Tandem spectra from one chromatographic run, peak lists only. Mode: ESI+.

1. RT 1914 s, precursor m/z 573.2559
197.053 3
235.115 9
249.098 2
255.160 6
271.121 2
272.117 2
276.065 2
343.137 41
344.145 11
355.152 2
383.201 3
413.186 4
485.200 3
501.258 5
502.225 3
516.214 3
560.185 2
573.254 100

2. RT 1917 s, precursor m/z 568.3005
100.049 100
101.051 13
127.074 10
143.071 9
147.061 5
167.034 6
227.870 10
332.101 7
358.715 4
542.219 6

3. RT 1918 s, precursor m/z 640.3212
100.050 64
110.063 19
117.052 26
119.040 17
136.059 100
137.073 44
140.069 20
143.078 43
164.105 12
177.112 49
195.098 8
284.163 9
337.143 6
343.128 49
430.104 12
573.266 14
573.314 12
618.266 22

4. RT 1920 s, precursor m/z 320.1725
100.048 100
100.993 5
101.116 4
126.068 4
127.068 16
150.955 11
159.922 8
167.089 6
188.906 10
201.990 7
221.096 21

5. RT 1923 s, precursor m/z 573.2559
115.073 4
140.058 6
245.099 3
251.086 3
253.134 8
271.115 11
272.120 4
289.130 3
343.138 31
361.160 6
413.169 6
430.212 5
456.825 3
487.190 3
501.235 12
503.251 2
517.227 3
573.254 100

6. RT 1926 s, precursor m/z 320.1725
100.049 54
101.048 100
101.080 26
105.070 68
123.074 69
125.058 26
127.032 15
127.059 12
129.073 15
131.006 14
131.032 16
141.965 13
152.906 50
173.091 69
176.957 75
220.916 64
236.936 13
243.065 31

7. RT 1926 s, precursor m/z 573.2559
140.063 7
149.066 3
165.126 2
232.129 5
236.122 3
271.115 3
295.153 2
326.030 2
343.137 31
344.145 3
345.135 4
373.284 2
429.202 6
501.161 3
501.235 22
502.242 6
503.250 2
573.255 100

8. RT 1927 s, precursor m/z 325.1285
100.114 34
119.085 100
124.033 5
126.874 26
129.068 59
154.860 16
154.966 17
159.061 20
162.911 11
163.105 33
166.114 54
180.870 16
202.914 39
203.088 38
209.085 14
220.877 24
280.158 5
320.348 5

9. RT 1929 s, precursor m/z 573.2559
170.049 1
200.100 1
217.100 3
253.110 6
265.110 1
271.106 2
342.167 2
343.129 14
344.138 10
345.158 1
413.171 3
444.191 1
473.149 6
486.212 2
501.233 8
502.253 5
543.236 2
573.256 100

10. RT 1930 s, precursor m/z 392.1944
100.045 100
100.864 14
101.045 60
109.007 6
114.942 20
135.090 24
145.104 9
154.975 21
169.099 24
183.837 35
183.873 11
201.047 7
204.086 30
211.089 28
215.861 17
284.336 7
303.792 13
329.927 6

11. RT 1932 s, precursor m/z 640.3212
100.049 100
101.048 82
124.969 10
136.059 94
207.102 13
259.057 13
277.820 17
299.983 7
312.152 7
428.018 16
429.141 14
448.163 20
462.221 11
509.036 8
526.261 20
573.268 6
574.058 14
583.210 14

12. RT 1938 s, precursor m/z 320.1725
100.049 100
101.050 18
107.082 22
118.941 10
123.091 20
129.070 24
130.875 27
133.167 13
140.915 28
153.027 19
159.018 28
171.055 20
186.100 7
198.980 19
199.978 20
202.901 10
207.119 10
277.101 8

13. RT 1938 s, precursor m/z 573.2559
123.040 1
165.044 3
239.121 2
271.114 4
322.096 2
343.139 27
344.144 4
345.140 4
359.171 3
361.663 2
469.655 2
486.212 2
501.230 12
501.315 1
503.222 2
509.243 2
529.222 2
573.252 100

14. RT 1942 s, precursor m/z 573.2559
104.039 5
221.126 3
271.102 6
289.144 3
343.133 37
344.142 6
344.189 2
345.130 2
369.168 5
412.171 2
457.204 4
485.193 3
501.238 14
501.421 2
502.241 11
502.388 2
571.182 2
573.255 100

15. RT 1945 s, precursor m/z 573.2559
151.037 2
169.088 7
195.862 1
271.117 5
272.108 4
302.013 3
325.142 3
343.137 21
344.139 1
397.067 4
485.209 4
492.052 3
501.231 9
502.234 7
533.195 1
536.253 2
569.784 2
573.258 100

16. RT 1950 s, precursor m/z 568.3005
100.050 100
101.056 18
107.052 10
125.071 5
127.072 5
143.069 15
165.022 8
225.021 8
337.154 7
340.825 5
504.604 7

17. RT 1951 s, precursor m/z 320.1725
100.043 100
109.061 11
117.066 34
122.105 29
125.066 21
128.938 42
137.071 24
142.937 14
153.083 7
158.890 26
160.890 24
177.058 21
202.922 12
220.929 9
245.122 32
249.295 10
262.248 7
281.213 9

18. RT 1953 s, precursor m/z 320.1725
100.046 92
107.892 13
116.060 44
116.905 71
125.054 100
128.064 15
145.095 57
149.863 12
166.074 58
166.108 16
180.916 32
181.110 18
186.904 26
187.113 22
193.122 23
202.908 30
215.854 13
234.144 28

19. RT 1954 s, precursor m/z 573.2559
186.974 2
253.105 9
275.130 1
339.147 2
343.140 28
344.134 4
458.202 2
485.206 2
501.233 15
502.232 6
517.189 2
571.521 1
573.256 100

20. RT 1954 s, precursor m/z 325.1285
103.972 17
105.072 72
112.966 100
128.948 23
129.064 22
138.964 20
149.019 44
162.910 20
168.089 23
178.910 39
184.116 23
184.895 23
184.931 25
188.934 19
211.142 38
220.910 20
291.141 38
323.124 24

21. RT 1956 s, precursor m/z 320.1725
100.047 37
101.046 100
104.054 6
115.040 10
125.056 52
128.060 20
129.078 13
165.066 20
172.068 17
184.888 15
200.929 11
202.908 21
220.925 7
227.280 6
239.133 6
274.838 22
274.910 7
300.201 9

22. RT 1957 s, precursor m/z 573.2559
110.029 5
141.068 3
166.059 3
209.173 2
223.097 2
254.117 2
273.068 2
285.101 2
325.114 3
343.139 34
345.141 5
346.141 2
411.248 6
486.197 3
501.240 5
502.254 2
518.228 3
573.256 100

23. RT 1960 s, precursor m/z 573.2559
129.099 3
211.101 3
239.092 5
253.100 5
271.112 3
325.125 3
330.864 2
335.865 3
341.155 4
343.141 42
344.147 4
367.905 4
429.225 2
501.230 10
502.229 5
573.253 100

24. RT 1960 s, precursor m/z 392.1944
100.047 100
105.071 9
111.077 13
119.037 14
119.086 9
129.078 8
134.098 7
147.008 31
153.070 6
157.094 18
216.920 6
284.042 19
284.129 4

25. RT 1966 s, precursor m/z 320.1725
100.052 100
101.052 46
102.061 42
105.068 35
117.028 81
125.067 20
146.099 24
154.987 33
155.037 8
158.850 9
169.006 40
181.088 13
193.104 66
194.076 9
229.077 11
246.121 20
257.145 15
297.779 7

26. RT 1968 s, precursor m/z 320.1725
100.046 100
100.093 15
130.073 20
136.081 10
138.010 35
159.041 22
168.885 17
168.919 7
173.195 7
176.891 11
183.116 26
200.921 19
201.215 20
201.255 8
202.902 18
218.864 36
222.958 18
230.120 8

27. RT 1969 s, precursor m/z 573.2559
101.057 4
115.090 3
140.064 8
181.051 3
271.114 4
325.118 3
343.137 65
344.153 4
367.095 5
415.186 3
457.204 4
501.227 24
502.235 7
503.221 4
517.187 5
573.250 100

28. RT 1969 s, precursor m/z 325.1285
102.996 26
129.073 100
130.083 25
131.049 30
138.957 51
141.101 25
142.974 35
143.090 30
167.077 79
168.094 33
171.120 33
176.894 25
193.099 49
194.912 84
202.902 67
208.922 32
223.154 25
266.020 88

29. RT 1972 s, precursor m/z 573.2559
140.067 5
178.844 4
243.053 2
253.102 6
254.115 2
311.053 2
343.134 18
343.251 1
343.383 2
343.948 3
344.137 4
344.197 2
485.197 10
501.236 10
502.242 7
504.952 2
530.172 2
573.257 100

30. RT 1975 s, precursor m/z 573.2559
163.006 2
228.111 3
253.116 5
271.120 6
289.125 5
325.117 2
327.127 2
342.780 2
343.135 19
344.148 8
345.146 7
346.132 2
407.762 3
421.191 3
429.199 8
501.237 22
515.205 3
573.255 100

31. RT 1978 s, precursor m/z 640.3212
100.048 100
105.986 5
136.062 69
136.170 6
138.118 11
162.955 4
277.136 25
296.222 5
315.166 13
339.176 11
374.456 5
459.245 7
501.151 12
535.259 22
554.378 16
563.379 28
573.272 17
574.257 5

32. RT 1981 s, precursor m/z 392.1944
100.047 100
100.127 5
109.986 29
125.058 15
138.968 34
153.898 5
167.009 28
182.098 5
204.085 8
205.057 8
208.177 5
229.043 15
247.276 4
358.079 5
376.986 5

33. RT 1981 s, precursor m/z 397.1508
113.023 38
119.089 15
130.874 24
154.085 30
179.078 13
183.060 18
189.127 17
197.051 100
197.126 15
203.100 12
219.109 27
223.163 25
226.874 12
240.891 20
240.927 11
249.829 9
308.106 12
341.111 44

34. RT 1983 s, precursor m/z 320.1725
100.048 19
100.135 12
111.055 11
125.061 100
129.069 17
134.889 76
141.088 12
141.131 8
142.985 26
143.093 30
149.093 23
155.073 59
155.153 9
162.904 19
182.204 11
188.905 27
307.822 23
317.731 7

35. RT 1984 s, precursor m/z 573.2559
139.037 5
140.063 3
152.108 3
172.070 4
177.001 2
181.080 5
225.148 2
271.109 8
341.807 2
343.136 40
371.201 3
377.218 2
501.231 15
501.344 3
502.240 9
503.231 3
529.210 4
573.255 100

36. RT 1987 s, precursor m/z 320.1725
100.049 100
101.045 26
109.060 29
114.125 16
117.060 5
118.084 13
123.082 6
125.062 6
158.105 30
161.093 37
188.922 25
202.913 19
203.084 14
219.782 5
219.825 5
219.938 21
232.867 21
251.132 6

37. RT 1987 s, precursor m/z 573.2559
121.096 2
225.057 3
229.075 5
271.117 11
319.122 5
343.135 43
344.139 6
344.390 2
361.173 2
413.146 2
430.224 2
457.200 9
485.217 3
501.235 18
502.222 7
573.258 100

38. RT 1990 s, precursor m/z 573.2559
113.063 3
143.075 4
164.926 3
181.095 2
253.108 2
273.148 4
290.128 3
314.054 2
325.122 7
343.139 44
344.139 10
430.169 3
465.197 3
469.227 3
485.221 7
501.241 6
502.233 9
573.255 100

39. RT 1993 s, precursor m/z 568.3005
100.048 100
101.052 20
111.057 4
171.072 5
181.080 4
263.050 14
274.069 4
287.109 4

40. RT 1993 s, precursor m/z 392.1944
100.048 100
105.075 29
107.045 8
108.142 7
135.048 30
135.138 7
171.941 14
223.087 9
226.124 12
227.151 39
232.873 8
242.981 6
292.836 25
299.961 33
306.139 14
322.997 7
351.313 6
390.476 6

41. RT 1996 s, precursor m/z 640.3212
100.052 47
113.064 9
123.044 39
123.073 11
136.062 73
141.051 20
165.022 16
171.084 21
181.046 20
210.094 25
277.105 20
428.200 9
441.924 24
495.098 27
573.266 100
574.253 15
585.271 38
587.002 37

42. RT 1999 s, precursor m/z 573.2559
143.060 3
161.105 3
162.077 5
198.066 2
246.151 4
251.148 6
271.111 5
289.177 3
343.138 36
344.134 3
395.166 2
457.184 2
485.200 2
497.187 7
501.239 11
502.233 5
538.064 2
573.254 100

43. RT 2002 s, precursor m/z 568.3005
100.049 100
101.051 29
125.063 11
455.151 5

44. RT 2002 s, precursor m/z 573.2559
157.088 2
253.104 2
256.119 2
263.104 3
271.110 4
300.159 1
325.144 1
343.138 20
343.411 1
344.140 1
389.235 1
413.169 5
485.205 3
485.287 1
501.238 16
502.239 2
529.222 2
573.257 100

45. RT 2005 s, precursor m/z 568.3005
100.049 100
101.050 11
143.068 10
167.146 5
179.060 6
195.098 12
321.078 5

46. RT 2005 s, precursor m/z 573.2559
152.076 3
164.920 7
205.132 4
210.084 4
238.136 2
253.100 6
271.122 5
325.121 4
343.135 33
344.143 4
404.254 3
413.186 2
475.214 2
485.214 4
501.241 17
502.247 4
504.250 3
573.260 100

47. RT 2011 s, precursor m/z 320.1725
100.053 21
101.068 21
103.063 24
105.076 100
117.076 49
117.110 10
123.052 36
123.087 11
125.066 79
134.974 34
141.082 13
147.087 9
150.120 19
159.075 12
170.116 13
170.984 38
242.126 10
275.152 19

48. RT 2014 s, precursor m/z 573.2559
223.085 1
253.107 2
271.117 8
272.121 1
325.128 1
343.139 30
344.141 5
345.140 1
485.198 3
501.235 19
502.230 5
573.256 100

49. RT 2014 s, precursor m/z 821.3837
110.071 2
120.080 3
129.103 2
130.106 1
136.077 3
159.090 1
219.106 1
277.094 1
343.137 3
376.165 1
407.217 1
423.194 1
501.226 1
502.232 1
591.267 3
592.277 1
749.366 1
821.381 100

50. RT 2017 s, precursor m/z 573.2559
253.105 2
271.115 4
325.128 3
343.139 30
344.149 4
485.207 3
501.233 10
502.235 3
573.256 100

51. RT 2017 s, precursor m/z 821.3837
102.054 1
120.083 1
129.100 1
343.135 2
498.536 1
501.239 1
591.265 3
592.274 1
706.934 1
749.358 2
750.359 1
751.382 1
821.382 100

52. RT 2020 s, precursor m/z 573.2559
253.103 2
271.116 5
325.125 3
343.139 32
344.142 7
485.193 2
501.233 14
502.237 4
503.244 1
573.255 100

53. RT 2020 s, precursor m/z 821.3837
105.062 1
129.100 1
147.045 1
281.094 1
289.121 1
343.136 2
361.142 1
445.190 1
501.239 1
502.243 1
566.296 1
591.260 3
749.363 1
750.376 1
821.381 100

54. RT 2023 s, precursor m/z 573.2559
271.116 7
325.127 2
343.138 30
344.142 7
413.182 2
485.199 1
501.234 13
502.240 5
573.256 100

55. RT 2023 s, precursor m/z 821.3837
113.063 1
159.107 1
261.113 1
271.111 1
343.148 2
394.038 1
426.168 1
501.229 1
591.259 2
592.267 1
749.356 1
821.381 100

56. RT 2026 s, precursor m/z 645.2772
325.128 20
326.126 5
343.140 24
344.143 8
415.165 6
485.210 4
501.236 4
573.254 85
574.256 29
575.269 5
645.275 100

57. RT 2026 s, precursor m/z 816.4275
100.049 100
101.051 13
113.060 9
117.055 12
117.088 5
125.058 5
137.131 6
143.069 15
144.071 5
174.132 6
175.112 6
181.057 11
215.133 5
245.082 7
357.660 5
439.180 5
444.003 7
444.234 5

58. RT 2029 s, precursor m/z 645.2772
271.113 4
325.128 32
326.137 8
343.138 27
344.143 9
415.161 6
501.228 6
573.256 82
574.259 16
575.262 5
645.277 100

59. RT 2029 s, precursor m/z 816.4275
100.048 100
100.132 6
101.050 32
109.103 6
115.076 8
129.100 12
143.072 17
148.060 8
184.076 16
195.087 7
214.099 7
249.131 7
282.175 6
292.060 6
419.176 8
433.238 6
554.163 7
748.349 6

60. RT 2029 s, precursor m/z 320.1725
100.048 42
101.062 21
105.069 100
106.076 45
107.053 17
107.085 20
117.072 34
118.074 21
119.086 37
121.095 33
129.071 50
130.074 20
132.089 44
141.072 25
143.084 38
147.090 16
158.103 25
221.135 19

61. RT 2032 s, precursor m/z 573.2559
253.106 2
271.117 4
272.117 2
325.126 2
343.138 31
344.143 7
501.233 12
502.237 5
573.255 100

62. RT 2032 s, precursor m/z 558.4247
101.099 13
113.059 7
115.076 14
117.091 100
118.092 18
133.104 9
135.119 8
137.068 10
171.116 14
195.096 8
233.136 9
239.143 12
325.111 10
327.170 11
409.241 9
431.172 13
499.192 9
543.216 12

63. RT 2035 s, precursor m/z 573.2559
253.100 2
271.116 4
325.125 2
343.138 30
344.142 6
485.201 1
501.231 14
502.236 5
573.255 100

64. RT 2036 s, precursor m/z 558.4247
107.090 15
109.100 11
111.117 18
115.077 24
116.076 11
117.091 100
118.094 18
121.105 12
123.042 13
123.076 11
137.091 17
153.048 12
157.115 13
175.134 25
215.106 17
269.152 10
372.188 15
383.217 11

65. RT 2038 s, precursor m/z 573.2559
253.104 2
271.117 4
325.131 2
343.139 33
344.140 5
485.199 2
501.234 14
502.238 5
503.238 1
573.254 100

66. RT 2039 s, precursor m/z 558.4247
115.077 20
117.091 100
128.141 12
133.099 34
138.063 12
145.098 11
155.036 15
165.054 18
172.119 11
173.114 13
174.137 15
181.047 14
195.109 19
257.192 11
269.114 12
297.107 12
301.119 16
409.229 11

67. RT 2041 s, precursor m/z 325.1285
105.069 100
107.086 49
117.071 38
119.083 52
128.066 45
129.072 87
131.083 38
141.070 76
142.075 43
145.099 65
154.076 32
155.083 63
165.072 35
167.087 52
169.103 43
180.088 42
181.101 41
208.126 31

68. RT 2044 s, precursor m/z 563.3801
113.059 1
145.103 1
149.133 1
155.085 1
157.106 1
180.103 1
189.088 1
193.087 1
245.160 1
257.139 1
267.142 1
277.143 1
293.177 1
307.168 1
325.129 1
361.235 1
489.319 1
563.380 100

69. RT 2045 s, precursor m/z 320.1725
100.048 37
105.070 100
107.054 23
107.082 17
117.072 37
119.082 46
121.062 20
121.095 23
127.059 14
128.059 41
129.070 68
130.076 17
131.084 87
132.091 31
133.104 14
147.115 18
150.098 14
157.097 21

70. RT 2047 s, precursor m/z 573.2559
253.111 2
271.117 4
325.126 4
343.136 35
344.141 6
413.177 2
485.201 2
501.235 12
502.230 4
573.255 100

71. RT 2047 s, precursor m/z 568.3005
100.049 100
101.049 11
115.074 7
143.071 7
173.126 4
184.074 4
187.101 4
325.129 18

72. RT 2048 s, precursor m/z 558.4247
101.061 24
102.057 28
108.047 26
114.062 28
115.073 58
117.090 100
122.063 22
123.042 38
131.040 25
141.089 23
195.168 28
215.122 44
261.117 22
268.171 30
295.165 29
348.158 30
363.165 23
387.157 27

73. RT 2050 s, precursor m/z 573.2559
115.075 2
123.044 2
253.102 4
271.117 6
325.129 3
343.139 34
344.139 5
501.234 13
502.232 4
573.253 100

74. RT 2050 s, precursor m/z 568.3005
100.047 100
101.055 14
325.129 12

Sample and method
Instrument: 6530 QTOF
Sample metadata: run type: blank
Data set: sildenafil 5 species in vitro 4 hours data.
